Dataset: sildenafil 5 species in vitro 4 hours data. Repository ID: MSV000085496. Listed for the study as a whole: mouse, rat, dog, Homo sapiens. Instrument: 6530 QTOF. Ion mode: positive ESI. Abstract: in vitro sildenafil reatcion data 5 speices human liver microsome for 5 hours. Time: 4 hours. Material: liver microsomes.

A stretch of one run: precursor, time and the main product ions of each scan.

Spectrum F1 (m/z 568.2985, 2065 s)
# Product m/z	Rel. Int.
100.0478	1000
105.0690	236
121.0643	193
325.1306	188
133.0854	156
101.0547	101
121.0966	92
109.1019	68
131.0827	65
127.0722	56
217.1146	52
143.0627	50
135.1193	48
146.0982	46
223.0986	46
123.0777	44
129.0793	42
326.0813	42
275.1108	41
115.0763	41
239.1398	40
364.2429	40

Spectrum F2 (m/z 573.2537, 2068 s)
# Product m/z	Rel. Int.
573.2541	1000
343.1381	356
501.2371	105
271.1134	50
502.2380	39
344.1447	37
325.1232	25
503.3109	22
485.1853	22
289.1259	20
235.1162	17
243.1157	16
198.1341	15
122.0537	15

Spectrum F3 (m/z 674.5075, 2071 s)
# Product m/z	Rel. Int.
117.0914	1000
115.0751	252
360.2180	239
359.2214	136
175.1354	123
231.1204	96
101.0988	91
118.0931	80
361.2216	71
176.1341	66
116.0798	55
119.0893	53
184.0744	44
321.1345	42
109.1020	41
100.0458	40

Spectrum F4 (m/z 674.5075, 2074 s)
# Product m/z	Rel. Int.
117.0907	1000
115.0769	193
175.1322	123
133.0831	77
359.2264	55
383.2191	52
109.0971	52
360.2255	50
184.0755	42

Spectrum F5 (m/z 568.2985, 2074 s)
# Product m/z	Rel. Int.
100.0483	1000
105.0726	204
115.0756	156
101.0517	135
121.0656	115
133.0872	99
325.1273	98
137.0600	97
143.0694	84
147.0811	83
121.1043	68
240.0900	68
217.1210	67
273.1551	61
113.0631	61
141.0516	59
199.0932	58
354.1577	54
253.1958	53
251.1783	51
123.1156	49
119.0843	48
173.1355	48
276.1490	48
225.0648	47
301.2594	45
144.0755	44
183.0575	44

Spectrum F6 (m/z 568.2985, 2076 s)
# Product m/z	Rel. Int.
100.0490	1000
101.0566	134
325.1335	97
105.0728	79
121.1032	74
143.0681	70
133.0877	61
197.1298	52
123.0832	49
123.1144	46
157.0972	45
259.1637	45
326.1295	41
173.1325	40
161.0896	40

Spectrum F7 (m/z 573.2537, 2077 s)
# Product m/z	Rel. Int.
573.2537	1000
343.1383	317
501.2281	179
344.1409	56
271.1180	47
502.2398	33
325.1231	28
115.0761	27
253.1153	20
105.0726	19
109.1018	16
503.3235	16
211.1351	15

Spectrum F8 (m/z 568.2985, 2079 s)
# Product m/z	Rel. Int.
100.0487	1000
101.0605	125
325.1296	74
223.1478	54
117.0621	52
177.1173	52
105.0667	44
201.1225	44
253.1185	43
177.1542	42
127.0737	40

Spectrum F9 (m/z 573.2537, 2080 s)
# Product m/z	Rel. Int.
573.2526	1000
343.1377	289
501.2333	156
502.2398	60
344.1453	60
325.1290	51
105.0650	40
271.1164	36
253.1091	34
260.2736	20
221.1372	16
485.1946	16
121.1029	15
345.1367	15
123.0416	14
367.9805	13
326.1304	13
503.3194	13
291.0949	13
429.2063	12
175.1473	12

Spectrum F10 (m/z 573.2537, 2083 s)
# Product m/z	Rel. Int.
573.2529	1000
343.1372	286
501.2303	148
344.1388	74
502.2325	51
325.1250	39
271.1127	38
253.1065	31
101.0611	27
327.1599	17
109.0963	16
345.1447	15
272.1235	14
156.0598	13
555.3257	13
121.1017	13
413.1729	13
287.1503	12
486.1981	12

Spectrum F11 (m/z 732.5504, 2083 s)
# Product m/z	Rel. Int.
184.0740	1000
117.0918	874
175.1331	150
185.0741	122
115.0738	122
118.0965	85
671.2789	77
124.9984	66
101.0947	57
133.0863	40

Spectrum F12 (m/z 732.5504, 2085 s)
# Product m/z	Rel. Int.
184.0737	1000
117.0918	691
175.1332	187
115.0752	127
118.0964	112
101.0978	72
185.0744	50

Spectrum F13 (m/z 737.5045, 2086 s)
# Product m/z	Rel. Int.
737.5030	1000
325.1226	16
186.0731	5

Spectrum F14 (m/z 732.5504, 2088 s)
# Product m/z	Rel. Int.
184.0742	1000
117.0913	581
115.0749	108
175.1317	91
185.0776	81
125.0008	52

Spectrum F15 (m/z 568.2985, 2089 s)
# Product m/z	Rel. Int.
100.0476	1000
101.0546	181
105.0709	93
325.1286	75
113.0574	55
297.1839	53
283.2722	51
263.1353	50
261.1571	42
121.0666	40

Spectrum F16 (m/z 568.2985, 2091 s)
# Product m/z	Rel. Int.
100.0477	1000
101.0581	202
279.1639	65
325.1272	62
109.1028	48
212.0685	46
124.0721	43
283.2629	43
187.1244	41

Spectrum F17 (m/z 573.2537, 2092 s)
# Product m/z	Rel. Int.
573.2540	1000
343.1363	300
501.2334	177
271.1154	56
502.2355	42
344.1410	38
325.1207	35
107.0853	20
284.2642	19
216.1275	17
272.1304	17
181.0915	15
485.2036	14
279.1060	14
107.0501	12

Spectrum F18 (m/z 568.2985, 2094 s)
# Product m/z	Rel. Int.
100.0476	1000
101.0586	175
124.9373	87
102.0626	75
147.1154	60
271.1057	58
135.1114	56
115.0792	54
109.0648	53
133.1053	47
187.1095	47
231.1165	46
211.0919	46
105.0701	45
325.1319	45
131.0858	45
203.1021	45
165.1196	43
295.1638	43
209.0853	43
207.1105	41

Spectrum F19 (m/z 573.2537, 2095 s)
# Product m/z	Rel. Int.
573.2518	1000
343.1378	311
501.2343	112
344.1460	65
502.2381	55
271.1180	40
325.1209	27
100.0493	24
253.1016	17
485.2025	15
345.1429	14
125.0931	14
147.1100	14
503.2368	13

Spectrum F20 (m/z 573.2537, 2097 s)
# Product m/z	Rel. Int.
573.2527	1000
343.1382	321
501.2297	162
502.2314	61
344.1371	58
271.1135	38
325.1295	31
105.0679	24
101.0611	22
485.2013	18
406.2362	15
113.0625	15
161.0182	14
486.1977	13
253.1015	13
284.2683	13

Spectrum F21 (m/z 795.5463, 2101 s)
# Product m/z	Rel. Int.
795.5453	1000
184.0728	41
162.9550	24
325.1328	11
133.0825	10
575.5252	6
317.2065	6
113.0587	6
289.1319	6
149.1214	5

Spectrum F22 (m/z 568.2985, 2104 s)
# Product m/z	Rel. Int.
100.0487	1000
105.0699	201
101.0600	134
251.1375	50
214.1367	42

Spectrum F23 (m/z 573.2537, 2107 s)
# Product m/z	Rel. Int.
573.2529	1000
343.1350	296
501.2306	107
271.1161	47
325.1278	39
502.2441	35
344.1383	32
289.1332	19
413.1729	18
485.1982	16
225.1270	15
240.0799	14
253.1061	13
123.1139	12

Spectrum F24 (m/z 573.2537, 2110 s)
# Product m/z	Rel. Int.
573.2520	1000
343.1375	330
501.2280	138
325.1244	61
344.1388	58
271.1134	41
502.2328	39
253.1108	35
119.0850	22
345.1385	17
272.1074	16
101.0606	16
429.2047	14
125.0960	14
191.1728	13
486.2028	13

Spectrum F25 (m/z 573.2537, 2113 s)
# Product m/z	Rel. Int.
573.2543	1000
343.1371	369
501.2317	149
344.1428	72
271.1159	51
502.2369	47
325.1270	29
105.0729	23
253.1076	21
457.2032	17
109.1030	16
230.0957	16

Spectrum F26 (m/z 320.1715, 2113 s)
# Product m/z	Rel. Int.
100.0460	1000
101.0572	640
125.0569	537
111.0527	414
105.0676	385
109.0493	368
107.0863	343
111.0920	306
117.0687	272
130.0752	249
169.1092	225
189.0960	206
111.0012	204
159.1126	175
144.0932	169
170.1018	157
199.1509	155
173.1025	144
106.0742	139
121.1068	130
133.0941	128
150.1052	127
171.0582	118
158.1036	115
144.1256	114
137.0658	112
150.8971	111
164.0477	109

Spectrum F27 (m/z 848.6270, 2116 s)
# Product m/z	Rel. Int.
117.0922	1000
105.0704	414
133.0860	280
225.1266	208
175.1320	192
115.0742	189
147.0797	188
146.9841	162
597.4929	105
118.0950	83
599.4902	73
226.1290	70
121.0629	67
106.0746	58
131.0821	54
101.0961	51
177.1140	50
233.1735	47
149.0959	45
269.1507	44
780.5527	43
507.1895	42
148.0844	41

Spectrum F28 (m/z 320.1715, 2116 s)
# Product m/z	Rel. Int.
100.0459	1000
125.0583	242
159.1127	196
109.1027	186
152.0525	145
278.0975	142
204.0990	137
178.0748	129
121.0619	125
105.0648	118
247.1099	116
200.1486	108
197.0350	94
179.0880	93
210.1440	86
180.1738	81
158.0648	75
146.1532	74
219.0290	69
204.2137	65
111.0768	58
123.0856	57
265.0973	53
131.0797	53
128.0771	47
263.1511	44
147.1200	41

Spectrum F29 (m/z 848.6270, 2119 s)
# Product m/z	Rel. Int.
117.0920	1000
105.0708	589
133.0894	259
146.9826	218
225.1300	166
115.0779	156
175.1322	138
147.0791	92
643.5938	79
121.0674	77
598.4741	66
131.0876	66
101.0957	63
597.4724	55
373.2187	45
223.1126	41

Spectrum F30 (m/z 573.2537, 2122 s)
# Product m/z	Rel. Int.
573.2516	1000
343.1367	347
501.2309	123
344.1380	57
271.1155	47
502.2371	44
485.1971	30
253.1078	17
325.1264	16
133.0913	15

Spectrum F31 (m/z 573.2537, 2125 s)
# Product m/z	Rel. Int.
573.2528	1000
343.1367	305
501.2324	167
502.2343	61
271.1176	53
344.1489	46
325.1317	25
105.0715	20
173.1346	19
109.1010	18
107.0870	18
185.0746	17
133.0835	17
253.1103	17
223.1282	16
455.3269	15
233.0846	13
181.0985	12

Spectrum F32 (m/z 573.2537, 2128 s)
# Product m/z	Rel. Int.
573.2531	1000
343.1377	293
501.2320	141
344.1421	64
502.2394	49
271.1170	48
325.1248	39
197.1381	22
107.0847	22
345.1424	15
145.1017	13
253.1148	12

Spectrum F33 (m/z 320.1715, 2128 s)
# Product m/z	Rel. Int.
100.0472	1000
107.0868	476
125.0586	437
105.0359	307
182.0659	256
136.0828	221
155.0891	205
129.0698	178
173.0829	119
131.0831	118
121.0597	102
123.1219	98
244.1307	90
100.1005	89
116.9650	85
133.1007	85
101.0162	82
181.0670	74
101.0457	73
189.0754	73
290.1241	73
233.1138	64
100.1401	59
238.1333	59
308.1372	57
196.1064	56
278.0250	52
275.0359	51

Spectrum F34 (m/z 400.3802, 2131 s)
# Product m/z	Rel. Int.
311.2941	1000
213.1276	842
171.0811	458
109.0981	256
214.1324	227
312.3001	189
121.1023	165
183.0842	165
197.0960	145
187.1109	144
209.1081	123
159.0802	123
107.0856	120
129.0685	110
143.0860	102
196.0848	101
173.0963	101
185.1024	101
232.1275	94
227.1445	90
195.0798	89
199.1106	88
145.0985	86
271.1585	85
157.0653	83
231.1148	75
151.1078	73
116.9857	71

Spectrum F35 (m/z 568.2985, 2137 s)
# Product m/z	Rel. Int.
100.0482	1000
184.0738	492
101.0540	120
125.0003	98
104.1092	66
197.1047	62
105.0686	59
185.0748	52
109.1018	45
277.1603	44

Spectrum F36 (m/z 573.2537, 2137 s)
# Product m/z	Rel. Int.
573.2530	1000
343.1392	332
501.2320	168
344.1396	69
502.2304	51
271.1125	45
325.1218	42
485.1926	35
133.0857	23
183.0867	16
345.1409	16
284.2613	16
209.1309	15
457.2045	14

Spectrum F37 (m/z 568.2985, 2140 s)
# Product m/z	Rel. Int.
100.0491	1000
184.0739	870
101.0511	206
124.9986	203
185.0794	136
215.1294	92
119.0836	92
105.0688	75
325.1244	61
187.1068	56
151.0758	56
311.2953	55
121.0645	50
238.1604	47
358.2453	43
121.0959	41

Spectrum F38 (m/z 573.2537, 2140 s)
# Product m/z	Rel. Int.
573.2543	1000
343.1359	345
501.2345	186
344.1384	56
271.1130	42
325.1295	42
502.2342	41
221.1303	25
133.0992	24
272.1223	23
345.1374	18
371.1577	17
173.1297	16
107.0835	15
485.1987	15
123.1185	14
171.1130	14
197.0953	14
346.1499	14

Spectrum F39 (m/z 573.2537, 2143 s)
# Product m/z	Rel. Int.
573.2518	1000
343.1381	309
501.2305	184
271.1168	60
502.2328	57
344.1426	38
485.2023	22
173.1319	20
325.1279	19
151.1183	16
254.0952	15
289.1291	15
201.0969	13

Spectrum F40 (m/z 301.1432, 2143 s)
# Product m/z	Rel. Int.
125.0555	1000
105.0709	655
199.1304	564
117.0679	506
133.1012	364
107.0598	349
188.0877	298
129.0530	292
104.1061	268
109.0656	249
248.1078	235
159.0739	228
121.0741	221
144.0570	216
191.0882	209
143.0833	202
146.0897	201
117.0204	165
212.2379	165
135.0381	151
128.0672	115
182.0989	85
135.0800	79
141.0690	79
186.0919	72
279.9278	71
170.0452	71
276.9861	71

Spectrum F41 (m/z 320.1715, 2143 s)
# Product m/z	Rel. Int.
100.0480	1000
176.0591	473
121.0636	406
169.0977	366
161.1021	349
145.0141	322
113.0674	317
156.0777	317
145.1018	291
121.0984	278
117.0681	243
123.0772	242
128.0599	240
173.1385	205
125.0539	199
265.1366	196
164.0810	192
215.1360	171
279.0951	148
101.0583	142
225.0397	119
107.0811	116
148.1206	112
254.0933	108
195.1148	105
101.0977	101
148.0742	93
236.0831	87

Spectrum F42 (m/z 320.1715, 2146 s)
# Product m/z	Rel. Int.
100.0477	1000
206.1105	421
125.0594	351
115.0482	276
131.0827	270
105.0638	229
130.0686	206
136.0319	196
227.0624	181
133.1041	178
131.1078	175
260.1098	172
121.0144	139
167.0729	139
127.0556	129
143.0836	110
179.0976	102
152.0649	93
159.1163	85
128.1047	84
192.0903	84
143.1239	80
136.9340	72
190.0726	57
157.1130	56
266.2327	54
126.0613	52
159.1497	51

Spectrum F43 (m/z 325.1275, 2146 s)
# Product m/z	Rel. Int.
116.0676	1000
168.0936	840
152.0619	816
211.1058	593
231.1085	549
109.0620	542
188.1153	527
145.0984	526
165.0654	514
105.0341	505
178.0745	458
225.1273	449
167.0744	426
214.1646	419
135.0418	416
223.0622	416
195.0837	383
119.0841	374
157.0992	355
156.0924	351
132.0862	348
135.0741	329
208.0818	313
158.0723	307
197.0509	295
209.0963	287
169.1012	276
188.1506	273

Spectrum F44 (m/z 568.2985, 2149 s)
# Product m/z	Rel. Int.
100.0483	1000
184.0740	334
215.1278	132
311.2984	122
125.0023	99
312.2993	93
143.0706	86
187.1149	75
104.1064	66
325.1237	52
175.1283	52
171.1098	52
117.0654	50
269.1827	46
100.1120	44
501.3018	44
111.0421	43

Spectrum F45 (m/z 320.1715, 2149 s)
# Product m/z	Rel. Int.
100.0472	1000
125.0605	390
121.1013	216
220.9158	186
109.0989	166
219.1028	137
131.0878	134
154.0800	115
129.0687	114
160.0706	112
203.0798	109
119.0848	79
181.0975	78
165.0636	77
171.0777	77
127.0711	75
245.0562	68
202.1283	66
158.1019	65
189.0562	61
104.0567	59
101.0600	58
125.8659	54
132.9783	53
218.1377	50
124.0869	50
240.1038	48
296.0642	44

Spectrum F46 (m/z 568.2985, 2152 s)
# Product m/z	Rel. Int.
100.0488	1000
184.0740	207
104.1068	144
107.0833	79
125.0989	76
311.2939	76
101.0517	59
143.0775	57
125.0008	53
215.1317	42
126.0587	41

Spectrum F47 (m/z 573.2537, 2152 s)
# Product m/z	Rel. Int.
573.2532	1000
343.1389	250
501.2302	156
344.1426	54
502.2377	50
271.1125	44
325.1233	23
485.1934	19
133.0851	18
253.1093	18
205.1109	16
289.1218	15
272.1195	15
107.0870	13
113.0553	13
253.1461	12
326.1371	11
225.0749	10
154.0627	10

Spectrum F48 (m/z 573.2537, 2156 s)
# Product m/z	Rel. Int.
573.2534	1000
343.1391	316
501.2344	130
271.1177	69
344.1400	61
502.2345	49
325.1296	30
485.2039	22
253.1048	22
105.0691	20
177.1134	17
133.0960	16
263.0944	13

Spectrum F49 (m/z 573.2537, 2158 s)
# Product m/z	Rel. Int.
573.2537	1000
343.1376	410
501.2319	175
271.1149	77
344.1407	67
502.2310	64
325.1272	34
345.1472	28
133.0858	27
197.1321	18

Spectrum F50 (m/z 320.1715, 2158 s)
# Product m/z	Rel. Int.
100.0521	1000
103.0528	366
109.0354	354
101.0488	315
125.0587	313
219.1159	310
233.1287	256
101.9846	190
207.1191	190
183.0716	184
121.0310	178
276.1356	178
161.0904	176
205.1042	150
121.1033	141
123.0763	135
283.9926	108
111.1109	97
157.0966	94
135.1020	83
125.0933	82
219.1710	82
125.8350	78
101.0892	75
113.9210	73
208.8046	70
171.1291	65
123.1153	65

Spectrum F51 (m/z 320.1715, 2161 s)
# Product m/z	Rel. Int.
100.0463	1000
101.0488	496
117.0674	292
125.0582	258
146.0912	248
116.0318	158
171.0698	141
153.0471	141
231.0860	133
207.1269	112
108.0792	107
246.0993	87
127.0538	75
133.0993	70
102.0221	59
217.0416	57
100.1065	53
147.1350	50
242.7955	49
167.8947	49
284.9126	46
108.1041	41
151.0626	41
